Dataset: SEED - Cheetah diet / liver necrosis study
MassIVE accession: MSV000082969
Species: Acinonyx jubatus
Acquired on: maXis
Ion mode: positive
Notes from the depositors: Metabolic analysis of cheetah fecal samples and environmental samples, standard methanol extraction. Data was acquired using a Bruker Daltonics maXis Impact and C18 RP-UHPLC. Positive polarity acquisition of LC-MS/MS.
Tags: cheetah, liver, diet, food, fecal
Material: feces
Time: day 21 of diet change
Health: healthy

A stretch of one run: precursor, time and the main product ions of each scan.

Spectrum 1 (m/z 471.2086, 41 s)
major | 223.0722,195.0770
minor | 224.0749,132.0665,294.1432,322.1393,295.1487,196.0801,213.0864,161.0720,232.1474,179.0838

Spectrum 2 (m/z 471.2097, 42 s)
major | 223.0717,195.0774
minor | 132.0668,224.0761,294.1468,196.0809,161.0731,322.1397,213.0880,232.1440,166.0532,133.0721,179.0832,276.1342

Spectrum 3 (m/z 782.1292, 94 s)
major | 144.0814
minor | 161.1086,622.0294,145.0857,142.0503,540.0080

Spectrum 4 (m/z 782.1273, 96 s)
major | 144.0815,622.0331
minor | 161.1074,145.0872,623.0372,161.0717,705.9889

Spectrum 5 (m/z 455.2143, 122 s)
major | 223.0719,195.0776
minor | 224.0740,116.0723,294.1443,173.0553,196.0837,72.0791,322.1376,281.1129,245.1533

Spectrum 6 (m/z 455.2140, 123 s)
major | 223.0723,195.0774
minor | 224.0753,294.1478,322.1418,116.0715,196.0795,161.0733,166.0510,225.0746

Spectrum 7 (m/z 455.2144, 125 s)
major | 223.0722,195.0775
minor | 116.0720,224.0762,294.1446,196.0809,322.1401,166.0515,232.1450,179.0826,161.0715,167.0812,295.1497,213.0879,122.0610

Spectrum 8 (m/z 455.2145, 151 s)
major | 223.0723,195.0775
minor | 116.0716,224.0760,294.1454,322.1403,196.0805,166.0511,232.1453,213.0874,161.0721

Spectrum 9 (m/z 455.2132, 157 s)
major | 223.0722,195.0767
minor | 116.0703,224.0753,294.1445,196.0776,173.0922,322.1422,213.0901,70.0658,136.0754,129.1035,295.1485,71.0706,161.0730,232.1416,130.0865,149.0745

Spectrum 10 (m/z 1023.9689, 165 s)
major | 408.1770,861.4145,861.9239,409.1825
minor | 942.4432,942.9439,1023.9695,295.1297,862.4175,943.4410,495.2103,343.1970,862.9285,838.4728,884.3707,751.4317,943.9434,884.3270,839.4566,705.3576,409.2438,296.1290,477.1959,971.3986,168.0668,201.0831,885.3729,204.0855,570.2310,410.1905,886.3658,852.4014,714.8557,182.0835,344.2023,752.4372

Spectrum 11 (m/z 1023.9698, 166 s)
major | 408.1784,861.9218
minor | 861.4152,409.1820,942.9522,295.1322,942.4402,1023.9762,862.4232,943.4390,862.9199,751.4313,343.1974,495.2149,838.4604,884.3647,204.0868,839.4705,366.1399,201.0897,478.2133,971.3977,182.0799,168.0708,390.1699,496.2800,477.2008,310.1806,658.3524,607.2874

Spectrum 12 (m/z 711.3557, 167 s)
major | 408.1767,295.1310
minor | 409.1813,630.8259,630.3254,423.2561,510.2925,495.2058,173.0934,203.1048,483.2720,631.3355,201.0887,324.1971,242.1508,639.3986,296.1301,296.1971,199.1124,187.1096,231.1349,227.1434,143.0848,666.3739,249.1215,638.3835,270.1430,144.0670,395.2583,269.1277,376.2216,326.2074,128.0692,362.1734,440.2740,227.1090

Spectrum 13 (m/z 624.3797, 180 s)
major | 622.0284
minor | 397.2089,300.1562,540.0066,203.1039,398.2120,477.9899,195.1135,558.0162,393.9701,475.9961,301.1597

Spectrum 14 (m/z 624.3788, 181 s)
major | 622.0284
minor | 397.2094,300.1560,540.0063,203.1036,398.2111,477.9902,558.0177,195.1131,301.1604,393.9698,475.9948,455.9891

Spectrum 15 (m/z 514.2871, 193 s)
major | 271.0604
minor | 351.0144,272.0652,173.0942,136.0770,215.1382,129.1019,228.1329,143.1182,189.0861,70.0659,352.0210,128.0730,86.0981,72.0820,155.0827,344.1753,171.1121,352.1505,166.0882,334.1425,199.1080,217.0831,172.1141,392.1281,287.1382,383.2729,116.0712,229.1088,286.1813,193.0925

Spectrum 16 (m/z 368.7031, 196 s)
major | 195.0874,324.1301,167.0947,178.0615
minor | 229.1577,110.0722,120.0820,306.1187,166.0638,122.0742,86.0982,196.0934,208.1045,367.1784,325.1313,70.0669,166.0885,136.0777,169.0962,320.1322

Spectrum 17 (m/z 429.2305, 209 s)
major | 271.0609
minor | 173.1288,156.0763,216.1239,86.0976,110.0734,272.0623,70.0654,159.0660,201.1238,153.0194,242.1465,171.1148

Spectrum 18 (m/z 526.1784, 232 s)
major | 503.1609,485.1535
minor | 504.1654,442.9950,424.9880,486.1600,384.0126,521.1774,467.1428,505.1620,388.9652,387.1845,405.1918,361.0062,423.2056,120.0815,485.1083,325.0001,487.1582,345.0304,406.9704,379.0298,309.0052,369.1772,385.0144,257.1240,358.9796,110.0732,342.9837,271.0692,345.2235,214.9498,362.0083

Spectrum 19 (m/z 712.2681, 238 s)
major | 712.2672,550.2156
minor | 551.2185,568.2241,534.2491,552.2176,569.2336,409.2366,532.2062,535.2523,148.0053,696.3068,498.2253

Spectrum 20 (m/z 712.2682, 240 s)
major | 712.2689,550.2145
minor | 551.2194,568.2294,201.1237,173.1303,534.2516,552.2186,554.2430,219.0806,129.1028,155.0818,229.1192,148.0082,104.0549,230.1144,553.2156,536.2449,147.0788,316.1638,508.2178,110.0740,550.1226,202.1228,314.2108,409.2435,82.0611,247.0729

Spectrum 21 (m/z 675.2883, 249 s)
major | 497.0821,423.0826,187.0608,416.2151,536.2348,205.0712,127.0396,557.1006,145.0495
minor | 441.0891,425.2155,416.7115,424.0844,425.7212,363.0591,381.0739,97.0296,273.0315,518.2328,675.2905,279.0546,498.0921,213.0063,558.1007,231.0180,523.1282,261.0302,393.0693,163.0595,243.0184,135.1167,188.0642,347.0960,109.0308,351.0624,421.3488

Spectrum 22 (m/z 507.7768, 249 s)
major | 209.1332,126.0225,333.2213
minor | 351.2288,384.2730,315.2141,476.2479,284.1385,169.1376,385.2841,227.1407,256.1505,383.2143,208.0615,85.0305,223.1493,348.1905,383.2903,173.0951,177.1684,330.1682,162.1076,119.0841,217.1357,307.1938,199.1799,189.1299,369.2415,251.1387,285.1485,129.0703,157.1015,349.1896,175.1131,241.1770,286.1470

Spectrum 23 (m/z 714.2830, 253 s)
major | 714.2836
minor | 552.2300,698.3167,536.2673,699.3246,553.2299,411.2520,534.2285,537.2721,573.3013,522.2258,554.2324,186.0873,356.1903,518.2634,538.2445,243.1105

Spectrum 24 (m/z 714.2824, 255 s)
major | 714.2843
minor | 552.2321,698.3154,553.2347,243.1100,699.3168,536.2625,534.2173,535.2220,573.3007,143.0804,155.0839

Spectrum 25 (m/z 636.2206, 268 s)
major | 538.2513,520.2403,539.2560,502.2330
minor | 526.2628,504.2735,521.2470,522.2507,518.2257,633.3610,622.0270,552.2378,503.2335,505.2751,554.2393,556.2693,120.0818

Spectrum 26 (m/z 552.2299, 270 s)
major | 552.2299
minor | 534.2188,536.2359,148.0058

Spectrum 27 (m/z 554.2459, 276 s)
major | 554.2444
minor | 536.2364,537.2395,148.0050,500.2094,518.2185,502.2650,184.0743,539.2346,413.2708,501.2312,534.2380

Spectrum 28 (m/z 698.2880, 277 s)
major | 698.2869
minor | 536.2341,537.2409,518.2303,538.2534,578.2443,519.2455,169.0499

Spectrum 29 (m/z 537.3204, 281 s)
major | 537.3184,412.3074,126.0223
minor | 287.2217,413.3089,85.0294,411.3226,358.2036,144.1021,269.2121,223.2064,288.2246,325.2397,251.1992,270.2166,359.2054,162.1125,353.2351,241.1507,326.2322,205.1979,135.1171,376.2129,137.1315,413.2636,268.2243,371.2459,519.3509,109.1001,95.0854,96.0819,294.2384,478.2464,437.0649

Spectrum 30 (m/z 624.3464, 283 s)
major | 622.0283
minor | 540.0063,477.9901,558.0179,475.9951,455.9881,393.9718

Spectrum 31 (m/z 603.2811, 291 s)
major | 166.0874
minor | 289.1566,148.0758,180.1039,271.1437,480.2093,301.1200,167.0918,301.1577,357.1422,229.1360,359.1562,286.1343,481.2157,476.2061,303.1315,272.1505,168.0920,273.1595,302.1621,148.0033,117.9999,149.0830

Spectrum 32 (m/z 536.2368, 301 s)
major | 536.2352
minor | 520.2423,502.2373,377.2755,290.2159

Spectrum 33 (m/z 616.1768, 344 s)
major | 616.1758,557.1634
minor | 540.0079,455.9809,558.1627,475.9835,331.9572,477.9874,393.9739,558.0170,498.1005,614.1790,559.1733,602.0225,206.9741

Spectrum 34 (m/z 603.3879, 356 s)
major | 165.0916,427.3583
minor | 151.0761,205.1226,175.0750,152.0799,217.1261,428.3592,166.0932,219.1422,149.0970,293.1038,426.3548,229.0826,111.1144,141.0156,492.3638,353.2003,179.1098,372.2973

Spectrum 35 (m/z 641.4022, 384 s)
major | 641.4018
minor | 185.0432

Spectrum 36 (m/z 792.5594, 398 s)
major | 329.1821,351.3017,169.1343,197.1296
minor | 464.3842,330.1844,792.5585,352.3019,323.3092,660.5151,254.1523,465.3858,442.2469,436.3904,561.4393,308.3277,170.1357,232.1267,310.2122

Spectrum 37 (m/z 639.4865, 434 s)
major | 357.2321,339.2213,375.2425,639.4839
minor | 358.2363,321.2132,340.2258,376.2458,322.2154,341.2094,345.2422,343.2152

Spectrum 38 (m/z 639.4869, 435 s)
major | 339.2214,357.2322,375.2415,321.2130
minor | 358.2328,639.4922,340.2239,376.2472,283.2616,346.2695,341.2169,337.2015

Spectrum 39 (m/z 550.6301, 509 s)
major | 550.6296
minor | 355.0708,223.0652,299.0613,225.0437,285.0113,207.0300,311.2957,281.0492,73.0481,267.0048,371.1013,224.0641,199.1386,359.0297,356.0715,268.0029

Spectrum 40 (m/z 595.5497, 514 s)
major | 595.5457,577.5408
minor | 578.5431,310.3097,131.0904,327.3394,331.3095,328.3452,184.8931,295.2857
